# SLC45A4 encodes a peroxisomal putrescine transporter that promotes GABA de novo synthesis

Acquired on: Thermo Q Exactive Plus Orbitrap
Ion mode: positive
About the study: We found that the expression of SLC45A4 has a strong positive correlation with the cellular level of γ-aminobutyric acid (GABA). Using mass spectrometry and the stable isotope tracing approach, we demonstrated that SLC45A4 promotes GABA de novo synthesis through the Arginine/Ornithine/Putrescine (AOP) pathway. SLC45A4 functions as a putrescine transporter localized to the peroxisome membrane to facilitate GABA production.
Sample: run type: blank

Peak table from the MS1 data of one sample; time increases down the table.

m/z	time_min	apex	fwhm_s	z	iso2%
218.934	10.16	2.1e4	10	-	-
186.185	10.16	2.4e4	26	-	-
267.171	10.17	2.1e4	6	-	-
101.108	10.18	2.2e4	22	-	-
464.373	10.18	2.1e4	12	-	-
257.099	10.19	2.5e4	86	-	-
156.077	10.20	2.2e4	34	-	-
184.097	10.20	2.2e4	30	-	-
227.211	10.20	2.1e4	44	-	-
358.200	10.21	2.4e4	77	-	-
91.054	10.23	2.1e4	6	-	-
202.144	10.24	2.5e4	74	-	-
183.965	10.24	2.2e4	15	-	-
88.051	10.24	2.3e4	27	-	-
187.107	10.25	2.2e4	34	-	-
166.122	10.25	2.1e4	3	-	-
116.126	10.27	2.3e4	25	-	-
117.087	10.27	2.2e4	43	-	-
276.195	10.28	2.1e4	5	-	-
173.078	10.30	2.2e4	8	-	-
91.054	10.31	2.2e4	5	-	-
398.894	10.32	2.4e4	21	-	-
238.180	10.32	2.7e4	115	-	-
235.117	10.32	2.1e4	12	-	-
295.158	10.32	2.1e4	7	-	-
323.189	10.34	2.2e4	10	-	-
251.046	10.34	2.1e4	60	-	-
84.081	10.36	2.2e4	10	-	-
97.065	10.36	2.2e4	2	-	-
101.116	10.37	2.8e4	107	-	-
210.149	10.37	2.4e4	162	-	-
246.923	10.38	4.0e4	71	-	-
186.148	10.40	2.8e4	141	-	-
98.097	10.40	2.3e4	5	-	-
144.126	10.40	2.2e4	11	-	-
210.133	10.43	2.5e4	114	-	-
229.235	10.44	2.5e4	179	-	-
155.118	10.44	2.5e4	81	-	-
91.054	10.46	2.2e4	4	-	-
141.138	10.49	2.1e4	9	-	-
202.056	10.49	2.1e4	40	-	-
402.899	10.50	2.4e4	18	-	-
91.054	10.52	2.2e4	4	-	-
296.206	10.53	2.2e4	36	-	-
367.237	10.54	2.2e4	20	-	-
322.885	10.55	2.7e4	3	-	-
176.023	10.58	2.3e4	15	-	-
91.054	10.58	2.1e4	3	-	-
240.144	10.60	2.2e4	42	-	-
85.042	10.60	2.5e4	4	-	-
306.263	10.62	3.1e4	386	-	-
220.970	10.66	2.3e4	15	-	-
342.975	10.66	2.2e4	13	-	-
91.054	10.69	2.2e4	2	-	-
186.185	10.70	2.3e4	34	-	-
286.201	10.70	2.2e4	23	-	-
256.964	10.72	2.3e4	45	-	-
368.264	10.72	2.6e4	127	-	-
165.091	10.77	2.2e4	38	-	-
91.054	10.77	2.1e4	4	-	-
184.003	10.82	3.1e4	125	-	-
193.002	10.84	2.7e4	53	-	-
323.002	10.86	2.1e4	8	-	-
373.175	10.88	4.3e4	160	-	-
91.054	10.88	2.3e4	5	-	-
178.122	10.92	3.6e4	226	-	-
78.956	10.92	2.2e4	34	-	-
302.243	10.92	2.1e4	24	-	-
162.091	10.94	2.5e4	228	-	-
137.025	10.94	2.2e4	43	-	-
339.970	10.95	3.1e4	203	-	-
183.032	10.95	2.5e4	64	-	-
229.198	10.95	2.2e4	20	-	-
176.023	10.95	2.2e4	41	-	-
197.960	10.96	2.9e4	178	-	-
301.141	10.98	2.3e4	14	-	-
364.016	10.99	2.6e4	85	-	-
138.055	10.99	2.1e4	17	-	-
362.982	11.00	2.2e4	37	-	-
130.123	11.00	2.1e4	33	-	-
307.247	11.02	2.1e4	4	-	-
214.180	11.02	2.2e4	8	-	-
91.054	11.04	2.1e4	6	-	-
85.042	11.06	2.7e4	46	-	-
220.925	11.06	2.2e4	3	-	-
182.138	11.06	2.1e4	19	-	-
200.164	11.06	2.1e4	7	-	-
342.975	11.07	2.2e4	16	-	-
301.949	11.08	2.4e4	28	-	-
402.899	11.08	2.3e4	38	-	-
286.201	11.08	2.1e4	16	-	-
202.056	11.09	2.2e4	8	-	-
254.996	11.10	2.5e4	84	-	-
187.107	11.12	2.2e4	13	-	-
266.174	11.13	2.5e4	41	-	-
84.081	11.14	2.2e4	50	-	-
91.054	11.15	2.1e4	6	-	-
180.109	11.15	3.3e4	156	-	-
186.185	11.16	2.1e4	30	-	-
280.979	11.17	2.3e4	55	-	-
229.198	11.19	2.2e4	9	-	-
91.054	11.19	2.2e4	5	-	-
542.965	11.24	2.2e4	14	-	-
220.925	11.25	2.3e4	16	-	-
155.118	11.26	2.2e4	19	-	-
120.089	11.26	2.1e4	8	-	-
249.001	11.28	2.3e4	81	-	-
376.923	11.29	2.4e4	57	-	-
362.928	11.32	4.0e4	195	-	-
202.056	11.37	2.1e4	14	-	-
91.054	11.41	2.4e4	5	-	-
225.997	11.43	2.9e4	210	-	-
193.002	11.44	2.1e4	9	-	-
119.126	11.47	2.2e4	18	-	-
175.001	11.47	2.2e4	48	-	-
238.937	11.48	4.1e4	177	-	-
382.939	11.54	2.1e4	4	-	-
445.382	11.55	3.5e4	162	-	-
210.133	11.55	2.2e4	20	-	-
337.898	11.57	3.5e4	23	-	-
304.007	11.58	2.2e4	5	-	-
286.248	11.60	3.3e4	168	-	-
424.880	11.62	2.1e4	32	-	-
174.112	11.64	2.3e4	61	-	-
229.198	11.66	2.1e4	5	-	-
185.117	11.67	2.4e4	13	-	-
266.174	11.67	2.3e4	31	-	-
180.102	11.68	2.3e4	13	-	-
91.054	11.68	2.2e4	13	-	-
193.129	11.69	4.9e4	53	-	-
238.180	11.69	2.1e4	25	-	-
384.207	11.71	3.0e4	216	-	-
307.247	11.71	2.3e4	6	-	-
402.898	11.72	2.8e4	96	-	-
309.282	11.72	2.6e4	158	-	-
335.181	11.73	4.9e4	155	-	-
323.001	11.73	2.4e4	22	-	-
154.122	11.73	2.2e4	41	-	-
244.263	11.75	2.1e4	2	-	-
342.238	11.76	2.8e4	154	-	-
402.210	11.77	3.1e4	164	-	-
85.042	11.79	2.6e4	29	-	-
102.034	11.80	3.8e4	212	-	-
442.961	11.81	2.3e4	17	-	-
330.008	11.81	2.2e4	18	-	-
184.073	11.82	4.7e4	49	-	-
238.180	11.85	2.2e4	13	-	-
155.118	11.85	2.3e4	6	-	-
137.025	11.85	2.1e4	110	-	-
91.054	11.88	2.5e4	4	-	-
148.097	11.89	2.4e4	58	-	-
237.169	11.90	2.6e4	201	-	-
304.007	11.90	2.1e4	30	-	-
229.199	11.90	2.1e4	7	-	-
303.977	11.91	2.2e4	44	-	-
210.133	11.91	2.1e4	8	-	-
169.126	11.92	2.2e4	22	-	-
131.082	11.93	2.4e4	3	-	-
91.054	11.94	2.2e4	4	-	-
257.099	11.95	2.4e4	53	-	-
109.101	11.95	2.1e4	19	-	-
248.004	11.96	2.1e4	14	-	-
91.054	11.98	2.1e4	4	-	-
130.123	11.99	2.2e4	10	-	-
141.091	11.99	2.2e4	14	-	-
224.881	12.01	2.9e4	89	-	-
318.947	12.02	3.2e4	315	-	-
202.143	12.02	2.1e4	9	-	-
184.003	12.03	2.2e4	10	-	-
229.198	12.12	2.3e4	9	-	-
183.102	12.12	2.2e4	25	-	-
233.078	12.13	4.9e4	208	-	-
165.091	12.13	2.5e4	21	-	-
310.201	12.13	2.3e4	45	-	-
175.001	12.13	2.1e4	8	-	-
238.180	12.15	2.2e4	37	-	-
285.188	12.16	2.2e4	12	-	-
347.959	12.17	2.7e4	121	-	-
220.970	12.19	2.5e4	104	-	-
91.054	12.19	2.4e4	7	-	-
292.959	12.19	2.1e4	11	-	-
296.206	12.23	2.1e4	19	-	-
91.054	12.26	2.4e4	4	-	-
424.880	12.26	2.2e4	36	-	-
183.102	12.26	2.1e4	5	-	-
305.948	12.26	2.1e4	72	-	-
368.264	12.27	2.3e4	64	-	-
222.148	12.28	2.2e4	14	-	-
316.920	12.30	2.8e4	71	-	-
91.054	12.30	2.1e4	2	-	-
189.970	12.32	3.4e4	154	-	-
250.891	12.32	2.3e4	49	-	-
304.007	12.34	2.2e4	22	-	-
179.994	12.37	2.2e4	13	-	-
337.104	12.39	4.3e4	200	-	-
444.931	12.40	4.1e4	141	-	-
299.109	12.40	2.6e4	92	-	-
526.934	12.41	3.0e4	138	-	-
484.924	12.41	2.1e4	4	-	-
180.102	12.41	2.1e4	37	-	-
229.235	12.43	2.1e4	8	-	-
117.114	12.45	3.4e4	162	-	-
157.083	12.47	3.8e4	126	-	-
91.054	12.48	2.1e4	7	-	-
101.116	12.52	2.5e4	276	-	-
302.243	12.53	2.1e4	49	-	-
365.135	12.54	3.5e4	121	-	-
173.078	12.56	4.5e4	100	-	-
303.977	12.58	2.4e4	22	-	-
166.667	12.58	2.5e4	31	-	-
388.253	12.58	2.1e4	27	-	-
103.087	12.59	2.2e4	24	-	-
436.944	12.59	2.1e4	7	-	-
213.970	12.60	2.6e4	49	-	-
138.055	12.60	2.3e4	85	-	-
164.092	12.60	2.1e4	4	-	-
176.023	12.64	2.5e4	98	-	-
330.008	12.66	2.3e4	67	-	-
200.004	12.72	2.4e4	49	-	-
142.134	12.73	2.4e4	11	-	-
421.973	12.73	3.3e4	192	-	-
152.070	12.73	2.3e4	83	-	-
76.076	12.74	2.1e4	10	-	-
336.310	12.79	2.1e4	20	-	-
266.196	12.80	2.4e4	23	-	-
304.007	12.80	2.3e4	10	-	-
185.117	12.81	2.2e4	60	-	-
266.974	12.81	3.4e4	354	-	-
364.016	12.83	2.2e4	32	-	-
427.990	12.85	2.7e4	109	-	-
398.905	12.85	2.3e4	37	-	-
411.009	12.85	3.0e4	132	-	-
202.056	12.85	3.0e4	49	-	-
248.004	12.86	2.1e4	36	-	-
229.235	12.86	2.1e4	13	-	-
219.017	12.87	2.6e4	36	-	-
584.975	12.87	3.7e4	49	-	-
119.126	12.88	2.2e4	51	-	-
175.001	12.89	3.7e4	44	-	-
542.965	12.89	3.0e4	104	-	-
249.001	12.90	2.6e4	95	-	-
264.985	12.91	2.1e4	15	-	-
85.042	12.91	2.7e4	62	-	-
256.964	12.91	2.2e4	37	-	-
183.032	12.92	2.5e4	110	-	-
183.101	12.92	2.2e4	10	-	-
112.979	12.94	2.3e4	43	-	-
265.176	12.95	2.6e4	63	-	-
486.995	12.95	2.4e4	37	-	-
240.999	12.96	4.0e4	46	-	-
141.998	12.96	2.4e4	19	-	-
73.077	12.98	2.8e4	184	-	-
376.923	12.98	2.5e4	49	-	-
85.042	12.99	2.6e4	4	-	-
159.016	12.99	3.2e4	219	-	-
147.162	13.01	3.9e4	49	-	-
442.961	13.01	2.7e4	76	-	-
229.235	13.02	2.2e4	5	-	-
157.974	13.04	2.7e4	84	-	-
345.987	13.04	3.5e4	140	-	-
323.001	13.04	2.7e4	66	-	-
196.952	13.05	2.5e4	41	-	-
85.042	13.05	2.4e4	4	-	-
91.055	13.06	2.4e4	43	-	-
84.081	13.06	2.7e4	132	-	-
127.123	13.09	2.3e4	55	-	-
101.079	13.09	2.1e4	2	-	-
95.061	13.10	2.7e4	467	-	-
141.138	13.10	2.6e4	69	-	-
303.977	13.11	2.2e4	7	-	-
142.134	13.12	2.3e4	37	-	-
98.097	13.14	2.3e4	67	-	-
114.055	13.16	2.1e4	10	-	-
402.898	13.17	2.1e4	10	-	-
368.264	13.18	2.1e4	6	-	-
103.087	13.20	2.2e4	122	-	-
120.089	13.22	2.2e4	16	-	-
187.107	13.24	2.2e4	110	-	-
305.159	13.26	2.3e4	22	-	-
85.042	13.27	2.8e4	29	-	-
156.948	13.27	2.5e4	35	-	-
184.181	13.29	2.2e4	14	-	-
224.128	13.30	2.5e4	112	-	-
260.001	13.32	3.4e4	34	-	-
372.065	13.32	2.4e4	95	-	-
362.901	13.33	2.9e4	26	-	-
336.310	13.33	2.5e4	145	-	-
91.054	13.33	2.3e4	6	-	-
328.926	13.33	2.2e4	14	-	-
204.913	13.34	4.3e4	19	-	-
284.869	13.34	3.5e4	20	-	-
264.845	13.34	2.6e4	12	-	-
196.118	13.34	2.6e4	258	-	-
286.915	13.35	2.8e4	24	-	-
101.108	13.35	2.1e4	40	-	-
262.888	13.35	4.8e4	16	-	-
180.894	13.36	3.6e4	24	-	-
183.965	13.36	2.8e4	16	-	-
389.214	13.37	3.7e4	117	-	-
118.069	13.37	2.2e4	14	-	-
116.126	13.39	2.9e4	104	-	-
284.879	13.39	2.7e4	26	-	-
109.101	13.41	2.1e4	50	-	-
273.253	13.41	2.6e4	94	-	-
180.102	13.41	2.3e4	126	-	-
374.062	13.42	2.5e4	92	-	-
235.117	13.43	2.2e4	101	-	-
156.149	13.44	3.3e4	140	-	-
286.248	13.45	2.4e4	18	-	-
301.212	13.45	2.3e4	49	-	-
229.198	13.45	2.1e4	38	-	-
350.217	13.47	2.7e4	98	-	-
155.118	13.47	2.3e4	73	-	-
237.169	13.47	2.8e4	169	-	-
380.900	13.47	2.1e4	5	-	-
91.054	13.48	2.5e4	8	-	-
266.891	13.49	2.1e4	4	-	-
123.085	13.51	2.3e4	64	-	-
91.054	13.52	2.4e4	6	-	-
210.133	13.52	2.2e4	36	-	-
95.086	13.53	2.1e4	23	-	-
209.153	13.54	2.4e4	139	-	-
167.154	13.55	2.2e4	56	-	-
120.089	13.55	2.1e4	26	-	-
198.112	13.57	2.2e4	9	-	-
73.077	13.58	2.1e4	16	-	-
244.910	13.58	2.1e4	10	-	-
240.915	13.59	2.4e4	72	-	-
175.119	13.59	4.2e4	147	-	-
218.138	13.59	2.1e4	2	-	-
169.126	13.60	2.1e4	29	-	-
413.265	13.61	2.2e4	35	-	-
208.169	13.63	2.6e4	139	-	-
158.117	13.65	3.1e4	812	-	-
154.122	13.66	2.4e4	179	-	-
310.201	13.66	2.1e4	26	-	-
198.112	13.67	2.1e4	3	-	-
299.970	13.68	2.1e4	40	-	-
156.077	13.69	2.6e4	126	-	-
267.171	13.69	2.4e4	13	-	-
91.054	13.69	2.3e4	2	-	-
286.201	13.71	2.3e4	179	-	-
225.109	13.72	2.4e4	77	-	-
85.042	13.76	2.9e4	20	-	-
262.906	13.76	2.8e4	87	-	-
91.054	13.76	2.2e4	3	-	-
402.210	13.76	2.1e4	18	-	-
133.097	13.77	2.4e4	77	-	-
344.900	13.81	2.9e4	275	-	-
95.086	13.83	2.2e4	19	-	-
91.054	13.85	2.3e4	11	-	-
166.054	13.85	2.3e4	25	-	-
404.992	13.85	2.2e4	48	-	-
411.009	13.87	2.4e4	45	-	-
344.242	13.87	2.1e4	57	-	-
152.070	13.89	2.3e4	50	-	-
286.248	13.90	2.1e4	24	-	-
114.055	13.91	2.2e4	14	-	-
249.206	13.92	2.7e4	376	-	-
165.091	13.92	2.1e4	81	-	-
278.131	13.97	2.3e4	44	-	-
91.054	13.99	2.3e4	6	-	-
224.979	14.00	2.2e4	40	-	-
282.932	14.00	2.2e4	18	-	-
120.089	14.01	2.3e4	52	-	-
427.990	14.01	2.2e4	45	-	-
164.092	14.01	2.1e4	6	-	-
162.091	14.01	2.8e4	168	-	-
101.079	14.01	2.2e4	19	-	-
137.025	14.02	2.2e4	28	-	-
91.054	14.07	2.3e4	4	-	-
229.198	14.07	2.2e4	12	-	-
102.034	14.07	2.6e4	83	-	-
358.200	14.13	2.4e4	3	-	-
303.977	14.13	2.2e4	5	-	-
106.972	14.17	2.3e4	73	-	-
220.970	14.19	2.1e4	18	-	-
85.042	14.20	3.2e4	41	-	-
91.054	14.21	2.3e4	8	-	-
278.131	14.22	2.1e4	36	-	-
256.190	14.23	2.5e4	6	-	-
301.212	14.23	2.2e4	67	-	-
198.112	14.27	2.2e4	37	-	-
91.054	14.28	3.1e4	4	-	-
183.102	14.28	2.5e4	142	-	-
310.201	14.28	2.2e4	32	-	-
276.195	14.30	2.2e4	9	-	-
253.179	14.34	2.2e4	15	-	-
299.109	14.34	2.1e4	10	-	-
91.054	14.35	2.2e4	6	-	-
368.264	14.35	2.1e4	39	-	-
123.085	14.36	2.2e4	34	-	-
229.198	14.37	2.1e4	29	-	-
114.055	14.38	2.1e4	27	-	-
266.196	14.39	2.4e4	144	-	-
309.282	14.40	2.7e4	152	-	-
238.180	14.42	2.4e4	155	-	-
138.055	14.43	2.1e4	28	-	-
358.200	14.44	2.3e4	16	-	-
152.070	14.46	2.3e4	29	-	-
